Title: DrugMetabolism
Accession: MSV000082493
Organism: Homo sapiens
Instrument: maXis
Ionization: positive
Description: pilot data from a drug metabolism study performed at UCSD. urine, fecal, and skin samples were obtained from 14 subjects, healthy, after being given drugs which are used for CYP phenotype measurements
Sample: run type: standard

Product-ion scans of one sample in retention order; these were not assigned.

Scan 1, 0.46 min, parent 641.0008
83.0162:66 198.9551:51 261.0085:69 325.1210:51 337.0961:54 366.8600:60 382.9969:51 434.7639:83 474.8917:69 499.9760:54 506.4240:51 524.7554:71 532.7894:57 537.7989:71 538.4329:54 552.8724:66 588.3807:100 602.0146:60

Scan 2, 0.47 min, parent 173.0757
105.9330:8 112.9816:8 113.0560:9 113.9588:6 128.9465:39 143.9198:5 146.9579:11 148.9742:12 149.9375:11 149.9575:5 150.0137:9 155.1030:7 160.9835:5 164.0606:11 173.0749:100

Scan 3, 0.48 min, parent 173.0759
128.9447:19 132.0054:4 132.9497:4 135.9392:4 140.1068:4 146.9599:16 149.9552:7 150.0135:8 154.9567:4 160.9620:4 173.0751:100

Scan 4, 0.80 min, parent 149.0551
101.9906:6 104.0057:7 105.0292:13 120.9373:5 122.0177:5 149.0573:100

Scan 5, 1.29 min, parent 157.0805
97.0217:5 121.0973:7 124.9639:6 124.9984:5 131.0303:4 133.9738:14 139.0054:5 142.9831:7 157.0813:100

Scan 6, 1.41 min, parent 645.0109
332.9571:25 397.0389:21 449.9694:21 458.4109:22 466.8958:17 488.5137:22 514.9304:15 526.9565:17 556.5032:19 562.0476:17 641.5080:17 645.0125:100

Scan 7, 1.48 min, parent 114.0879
90.9424:13 114.0845:100

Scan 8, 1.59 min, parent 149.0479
104.0047:42 105.0282:100

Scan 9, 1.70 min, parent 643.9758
383.7841:30 429.3248:37 431.0641:33 520.8831:31 532.8546:23 548.9930:30 552.9814:36 564.8074:31 582.0079:39 592.0096:50 601.9994:37 607.3216:31 637.9803:24 641.0058:100 641.5052:50

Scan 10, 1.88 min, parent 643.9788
333.1650:23 334.0978:49 365.1364:24 373.0798:24 389.0482:23 443.9467:26 468.1298:40 477.3525:27 498.7669:27 565.5046:24 568.0595:24 574.1500:24 584.0685:30 602.0194:26 622.0922:30 636.2087:26 641.0051:100 641.5086:36

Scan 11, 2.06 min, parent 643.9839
149.0516:36 334.0930:42 444.8283:32 485.5538:41 495.3878:55 501.8028:44 509.5499:45 536.7350:29 536.7818:24 538.7765:38 547.1067:30 550.8916:41 563.1323:36 579.9568:39 602.0237:100 641.0410:44 641.5220:45

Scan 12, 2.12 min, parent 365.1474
121.9617:39 166.9764:31 220.9264:39 232.9069:33 243.1011:55 301.3697:55 313.1026:31 321.0974:59 329.0095:80 329.1661:100 361.1953:37

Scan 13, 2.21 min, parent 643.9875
105.0284:20 170.0036:23 335.0909:22 362.9670:20 454.7747:29 493.2495:25 497.1961:34 535.9894:21 538.7241:25 539.9716:22 555.9913:34 556.8000:30 561.4312:22 588.9824:23 602.0242:56 603.5651:43 618.9218:26 640.9987:100

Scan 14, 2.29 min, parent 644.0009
149.0580:9 188.9570:6 337.0941:10 349.8581:9 360.0118:8 434.8344:7 447.3819:7 456.0172:6 470.9008:7 477.8456:7 545.4657:6 564.5318:11 567.9871:6 572.9185:8 583.7223:6 602.0200:10 603.0233:7 644.0074:100

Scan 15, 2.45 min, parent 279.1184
107.9906:6 108.0384:9 120.0522:6 123.0575:5 124.0836:64 141.0145:4 156.0091:61 157.0071:9 181.0562:4 186.0292:31 204.0435:100 205.0538:9 208.9188:4 213.1084:11 237.0190:8 251.9491:6 252.0392:4 267.0938:4

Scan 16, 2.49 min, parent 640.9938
244.9222:40 325.1937:40 337.1085:73 407.0099:46 425.4315:44 473.7272:40 496.4376:44 510.0461:60 526.3673:50 540.5027:65 551.3797:48 555.7866:42 560.4830:40 580.6628:58 596.7859:62 596.8698:42 605.8213:77 641.0033:100

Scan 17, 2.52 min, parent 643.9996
86.0908:30 409.0714:34 418.2477:41 429.4022:37 433.2183:37 451.7533:32 454.8527:33 481.0126:24 486.9324:32 562.3422:42 583.8864:28 585.9845:29 602.0385:63 616.9262:25 618.0288:41 637.3015:29 641.0043:100 641.5015:62

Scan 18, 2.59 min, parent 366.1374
123.1195:20 191.8595:14 243.0071:17 284.8937:17 289.0009:17 312.9942:13 323.0795:12 323.9234:25 324.0323:17 324.1010:21 327.9781:13 359.2182:15 366.1398:100

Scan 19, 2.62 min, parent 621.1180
269.9339:3 285.0181:4 331.9512:5 337.1046:100 338.1069:21 339.1088:8 349.9535:3 372.9506:3 391.9701:3 393.9739:8 415.9695:3 455.9873:5 457.9821:3 475.9911:6 477.9840:10 540.0048:36 541.0078:3 558.0168:15

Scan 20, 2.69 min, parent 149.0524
105.0268:100 128.9802:57 145.9860:62

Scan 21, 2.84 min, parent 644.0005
145.1004:10 290.1089:9 290.9211:12 356.9107:9 394.9453:8 407.4184:11 419.8313:11 426.3729:11 531.4620:10 534.8497:12 553.8980:8 563.0345:8 571.2697:8 577.0789:8 602.0134:22 603.9621:9 640.9993:25 644.0099:100

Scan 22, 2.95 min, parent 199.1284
91.0353:7 91.0519:16 105.0287:6 108.9885:6 128.9444:6 146.9599:8 156.9641:8 174.9700:14 176.9883:6 180.9646:6 188.0161:6 188.9783:7 197.0136:12 197.0862:5 199.1281:100

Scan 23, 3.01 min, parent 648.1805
333.0606:70 334.0699:10 335.0659:13 336.0636:3 337.1039:100 338.1076:18 339.1132:3 645.0260:2

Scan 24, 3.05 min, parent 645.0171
242.9539:43 273.0690:30 333.0607:37 334.0973:100 351.2600:34 371.6659:52 392.8645:30 444.4390:58 453.2735:36 464.0439:42 469.5327:36 487.2819:42 494.9117:28 519.3791:40 562.9971:31 607.3325:33 641.5110:34 645.0093:85

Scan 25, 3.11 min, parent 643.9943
90.0574:40 215.0093:62 309.9543:38 468.8749:42 476.7292:48 483.0160:38 490.9645:38 515.2889:43 522.6591:47 552.9106:48 560.5577:45 561.9940:40 584.8260:57 600.9597:52 601.8864:57 602.0203:100 610.3350:40 641.0071:100

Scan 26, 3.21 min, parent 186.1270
117.0826:9 125.0585:8 127.0869:30 143.9344:5 143.9596:7 145.0039:10 145.0984:8 155.0463:11 163.0806:9 163.1114:100 164.1172:13 181.1244:35 186.1269:40

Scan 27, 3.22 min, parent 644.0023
137.1239:44 418.0855:38 424.8935:36 445.6541:44 445.9131:36 452.9451:36 453.2773:44 476.8703:45 502.0568:44 517.5894:52 521.7793:53 549.9388:39 557.2792:36 601.0434:41 602.0317:77 619.0384:39 622.0194:71 641.0005:100

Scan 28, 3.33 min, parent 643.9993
189.0708:59 201.0675:71 225.9431:59 318.0047:66 339.2176:100 384.9615:68 395.0273:51 408.1929:88 415.0526:51 428.9231:56 435.4056:71 444.0182:54 462.5106:59 522.7531:51 571.5626:71 571.9751:88 585.0046:76 590.0471:71

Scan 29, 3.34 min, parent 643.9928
158.9624:26 326.8394:26 401.0289:35 475.6746:24 524.9631:26 536.9767:26 539.9218:28 559.8060:26 569.9991:31 588.8392:30 590.5377:32 605.7299:29 614.3673:29 622.0302:42 630.4814:29 640.3357:32 641.0059:85 641.5081:100

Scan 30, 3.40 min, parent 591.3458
144.9758:10 230.8866:6 233.1295:9 278.1895:100 279.1943:17 337.0910:6 343.0146:7 358.7612:10 437.0455:7 486.0193:6 500.0544:12 503.0966:7 504.4841:10 526.9998:11 530.8377:7 548.0124:8 556.5656:8 568.9120:7

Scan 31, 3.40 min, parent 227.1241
143.9236:6 160.9393:12 162.9977:7 187.0377:10 194.9748:6 202.9893:6 204.9937:5 205.0171:11 209.0986:5 209.9791:6 211.1147:7 217.1431:8 227.1240:100

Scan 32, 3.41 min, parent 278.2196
91.0503:12 105.0659:13 117.0661:26 129.0661:5 155.0831:7 178.0750:8 179.0826:6 191.0827:25 192.0864:6 193.1000:4 203.0829:9 204.0906:7 205.0995:9 207.1120:3 217.0977:3 218.1074:17 233.1304:100 234.1353:21

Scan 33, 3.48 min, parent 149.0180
105.0291:65 106.0324:45 131.9968:35 149.0208:100

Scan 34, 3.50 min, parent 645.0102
207.0251:82 250.1642:95 316.9429:84 337.1148:61 341.9211:61 354.0690:58 363.9345:71 413.8985:55 484.9299:55 487.5500:58 491.0333:63 530.9907:100 581.0107:58 598.0201:87 601.0550:76 613.9309:92 616.3743:66 633.4725:63

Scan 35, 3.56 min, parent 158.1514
74.9289:6 102.0873:19 106.9869:12 115.9578:5 116.9762:5 133.9627:5 135.0606:6 158.1509:100

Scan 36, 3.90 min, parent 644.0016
140.9936:7 212.9343:7 234.8920:9 314.1414:7 334.1093:5 336.1217:100 342.1210:8 406.0285:10 448.2723:8 476.9220:5 484.9785:7 513.0334:8 562.1380:6 597.0301:7 602.0111:6 608.9763:6 622.0220:11 641.0360:9

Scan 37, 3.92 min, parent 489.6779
212.1062:2 240.0681:2 258.0780:2 268.0956:14 269.0970:2 276.0890:2 298.0732:1 314.0854:4 319.0962:5 328.1006:13 333.1124:34 333.3482:2 334.1138:3 342.1169:70 343.1181:7 344.1140:2 388.1079:2 489.6780:100

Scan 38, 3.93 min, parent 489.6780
240.0693:2 258.0774:2 268.0952:13 269.0980:2 305.0803:2 314.0851:4 319.0963:4 328.1006:11 333.1117:33 334.1142:4 342.1164:72 343.1189:7 388.1038:2 489.6776:100

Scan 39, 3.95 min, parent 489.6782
212.1064:2 258.0778:2 268.0974:8 276.0891:1 314.0867:3 319.0971:4 328.1015:12 333.1122:31 334.1172:3 342.1167:69 343.1203:5 344.1130:2 354.1289:1 388.1127:1 487.0615:3 487.5515:2 489.6782:100

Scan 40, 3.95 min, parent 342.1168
163.0720:41 211.0235:8 230.8805:10 234.9461:9 243.0532:7 268.0967:66 269.1002:26 298.1031:10 314.0822:20 315.8642:8 327.0798:12 327.3293:10 328.0981:12 328.6876:10 333.1129:50 333.3737:12 339.1342:10 342.1177:100

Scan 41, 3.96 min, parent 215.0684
105.0292:6 107.0812:8 131.9195:6 144.9890:12 149.9355:15 151.9417:8 152.9706:9 174.9548:6 186.0533:9 188.1027:6 190.9382:9 191.2406:9 197.0531:6 204.0622:14 206.0618:16 209.1040:6 211.9368:6 215.0669:100

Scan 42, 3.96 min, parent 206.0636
105.0282:49 162.9970:21 166.0054:30 182.9690:39 190.0530:42 195.0615:40 197.0011:44 199.0554:27 199.9791:32 203.0717:34 204.0605:100

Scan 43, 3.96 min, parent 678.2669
248.1499:7 279.0013:5 308.1010:6 336.1214:100 337.1194:20 337.1580:4 365.1345:14 367.0904:7 404.9052:5 464.2504:5 468.8864:7 505.9054:6 535.0522:6 550.9806:5 616.7412:5 616.9606:5 619.0322:7 675.1057:5

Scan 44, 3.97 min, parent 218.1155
105.0276:10 140.0504:3 153.9550:4 162.0939:2 179.0008:4 184.1114:2 194.0910:3 195.0128:3 196.0472:4 197.0086:4 203.9290:3 204.0578:19 206.0659:9 207.0598:7 213.0664:4 215.0675:19 216.0643:8 218.1156:100

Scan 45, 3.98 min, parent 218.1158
105.0286:28 123.1136:4 130.0489:5 162.0721:4 170.9855:4 175.9915:6 190.0616:5 190.0856:7 191.9478:6 195.0466:14 204.0641:14 206.0708:6 212.1072:6 214.0707:6 215.0038:7 215.0694:22 216.0201:4 218.1165:100

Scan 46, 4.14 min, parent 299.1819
131.9271:8 152.9547:5 196.0889:5 220.9868:6 237.1413:7 251.8545:6 253.1753:15 264.8152:8 280.0211:4 289.9355:8 297.2362:11 299.1819:100

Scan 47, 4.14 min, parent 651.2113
117.9934:4 233.0838:4 265.0066:4 319.3673:3 336.0914:4 336.1210:12 337.1025:100 338.1067:28 429.0540:4 458.8922:4 500.8202:5 521.3231:5 533.0489:5 571.0793:6 585.0593:4 590.9521:4 633.0266:5 643.0350:4

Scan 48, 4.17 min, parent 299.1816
146.9776:6 153.1131:6 154.1196:6 214.8972:6 253.2026:5 254.1086:5 255.0110:15 255.1777:9 257.1891:6 257.9999:9 263.1414:5 268.0880:9 273.1025:6 299.1811:100

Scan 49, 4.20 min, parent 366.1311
97.0857:45 228.9298:48 311.9563:60 321.1339:100 338.9259:95 342.7924:45

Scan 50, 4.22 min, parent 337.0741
218.8761:64 221.1198:100 250.8675:97 270.8513:94 272.8648:52 277.1884:52 299.0452:67 313.9660:52 314.1276:73

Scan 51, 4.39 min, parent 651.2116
215.0165:11 285.0670:4 304.0206:6 306.8888:4 336.0308:5 336.1202:6 337.1026:100 338.1038:18 443.1589:4 444.0798:5 460.9950:4 486.9583:4 520.0148:7 551.0850:5 572.8683:5 610.8629:8 617.1792:6 631.0444:6

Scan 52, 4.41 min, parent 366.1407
116.9885:51 170.0122:56 173.9981:44 243.0960:62 252.8293:44 291.0639:44 317.0393:100 319.1834:41 323.9061:67 326.0774:46 332.0110:62 336.1595:62 347.0793:49 349.8573:59 361.0269:64

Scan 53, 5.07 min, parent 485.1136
151.0285:3 216.9206:2 223.0634:4 224.0527:2 289.1480:2 301.0623:2 319.0175:2 329.2678:3 332.0435:2 365.1247:2 377.0842:2 408.2386:2 422.8555:3 425.1859:4 446.9818:3 479.3310:2 482.2794:3 485.1155:100

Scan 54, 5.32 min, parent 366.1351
243.1011:19 301.9673:12 308.8122:15 330.1855:11 338.1539:12 364.2154:17 366.1333:100

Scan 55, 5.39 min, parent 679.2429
133.0856:8 174.9869:6 175.1106:7 337.0233:6 337.1042:47 338.1029:9 359.0918:6 362.8128:6 365.1380:100 366.1396:23 385.0418:10 429.0317:8 470.2448:8 478.9745:7 512.2551:6 593.0312:6 645.8841:6 662.6782:10

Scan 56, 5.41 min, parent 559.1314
181.1246:1 192.0054:2 224.0654:4 226.0364:1 227.0626:2 228.1135:1 286.9899:1 299.0833:1 338.0950:1 355.0655:2 357.0957:1 371.0992:3 373.0756:2 373.1062:3 458.9879:1 521.7811:1 557.2780:2 559.1311:100

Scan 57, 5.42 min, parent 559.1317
91.0255:1 223.0637:2 226.0444:1 227.0351:1 285.0313:1 287.0075:1 297.0809:1 299.0509:1 301.0628:1 337.1067:1 355.0652:1 356.0605:1 357.0659:2 372.1035:1 373.0976:3 374.1045:1 375.0976:1 559.1326:100

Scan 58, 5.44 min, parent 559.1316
117.9570:4 183.1156:3 281.0479:3 293.1753:3 337.1129:3 347.7669:4 356.0627:3 357.0658:6 366.1826:5 373.1046:5 373.2392:3 410.7071:4 430.0823:3 458.9747:3 492.9709:3 497.6874:3 543.9200:3 559.1308:100

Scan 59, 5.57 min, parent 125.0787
85.0724:33 115.9596:100 116.9661:35

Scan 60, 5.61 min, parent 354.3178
76.9968:9 103.0512:10 117.0683:11 129.0665:9 147.0808:19 149.0959:9 165.0851:9 181.1226:7 233.0795:11 295.2781:16 301.7912:8 313.2914:29 314.2932:11 331.2557:11 331.2981:100 332.2751:10 332.3069:17 352.2641:8

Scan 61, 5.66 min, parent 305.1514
179.0661:51 212.2320:49 243.1283:69 243.8603:42 250.1818:100 303.1389:73

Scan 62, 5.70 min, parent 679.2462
105.0336:5 107.9653:8 163.9019:15 326.8157:5 335.0901:5 337.1022:48 338.1081:6 351.1787:6 351.6750:6 353.2785:5 365.1325:100 366.1409:19 505.3531:7 511.0066:8 514.8694:5 654.5785:5 661.7028:6 675.4526:6

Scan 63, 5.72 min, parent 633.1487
223.0627:5 225.0608:1 227.0418:2 268.9938:2 287.0054:2 299.0625:2 299.0950:1 301.0636:1 356.0819:2 357.0673:6 359.0322:1 371.1002:3 372.0949:3 373.0982:6 374.1034:3 447.1169:4 619.4437:1 633.1507:100

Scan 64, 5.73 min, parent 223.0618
121.0948:15 155.9733:17 157.9474:12 159.9499:17 164.0793:13 165.9718:19 182.9559:31 188.9668:20 190.9979:20 200.9768:20 201.9649:15 207.0251:48 208.0235:26 211.0068:23 223.0619:100

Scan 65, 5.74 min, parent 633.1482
207.0237:2 223.0651:3 224.0647:2 225.0571:3 295.1561:2 355.0718:2 356.0718:2 357.0648:5 371.1001:4 372.0981:6 373.0959:7 374.0924:2 375.0829:2 375.1111:2 430.0963:1 431.0859:1 447.1167:3 633.1481:100

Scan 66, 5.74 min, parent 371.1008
149.0418:13 167.0567:12 196.0638:8 267.0002:27 267.9968:12 277.1795:9 281.0482:15 285.0072:49 286.0164:10 299.0569:17 331.2936:8 340.6831:12 341.0231:10 355.0660:100 356.0649:58 357.0648:16 357.1054:11 369.2738:8

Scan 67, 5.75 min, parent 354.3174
77.0028:26 95.0099:13 99.0583:8 127.1409:8 129.0710:12 130.0667:8 131.0862:12 135.0853:7 149.0979:17 195.1387:8 260.0305:7 313.2950:53 314.2921:17 331.3008:100 332.3045:43 333.2977:25 349.3117:12 354.3214:59

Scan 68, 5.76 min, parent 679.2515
117.0901:7 233.1788:8 235.1266:9 280.0028:6 287.1357:8 319.1072:9 337.1057:55 337.1555:6 338.0926:7 353.2818:6 365.1366:100 366.1476:24 387.3632:7 437.0784:6 452.7118:6 496.2126:8 675.5270:6 676.6016:6

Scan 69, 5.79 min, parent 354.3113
75.0250:6 85.0965:6 111.0585:6 131.0873:17 137.0538:6 141.1597:6 147.0779:12 159.1252:6 183.0890:6 209.1956:5 217.1940:7 289.2516:6 295.2801:11 313.2865:32 330.9626:6 331.3036:100 332.3069:17 354.3155:34

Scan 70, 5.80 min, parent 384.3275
101.0555:7 143.9514:11 157.0324:10 240.2349:6 304.2988:5 323.2793:6 338.3391:16 339.3413:7 343.1508:5 361.8283:10 362.7839:7 365.1889:5 384.3260:100

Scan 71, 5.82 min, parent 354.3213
77.0017:11 95.0094:9 107.0483:6 113.0697:9 117.0684:9 127.0903:8 131.0831:18 141.1020:6 179.1784:6 245.2216:9 295.2800:11 313.2939:40 314.3021:9 331.3022:100 332.3151:21 349.3185:8 352.1668:6 354.3214:41

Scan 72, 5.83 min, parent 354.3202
76.9979:11 78.0044:8 89.0291:9 94.0321:9 111.1139:8 131.0860:7 149.0934:9 162.1363:7 169.0835:8 225.2099:7 295.2759:21 313.2917:26 314.2957:13 331.3015:100 332.3088:27 340.2642:10 349.3044:11 354.3189:99

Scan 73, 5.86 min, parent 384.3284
115.9597:5 135.1117:6 136.0702:5 139.0643:4 183.0945:7 233.0821:6 268.2501:6 270.1064:5 321.3228:7 328.8137:6 338.3431:36 340.3098:6 382.1587:8 384.3310:100

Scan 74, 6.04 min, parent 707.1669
223.0570:4 225.0711:3 298.1040:3 299.0533:2 315.0965:2 357.0653:4 358.0694:4 359.0244:3 365.1330:14 371.1017:3 372.0987:4 373.0959:5 374.0941:2 429.0848:3 431.0700:3 446.1277:2 447.1201:4 707.1690:100
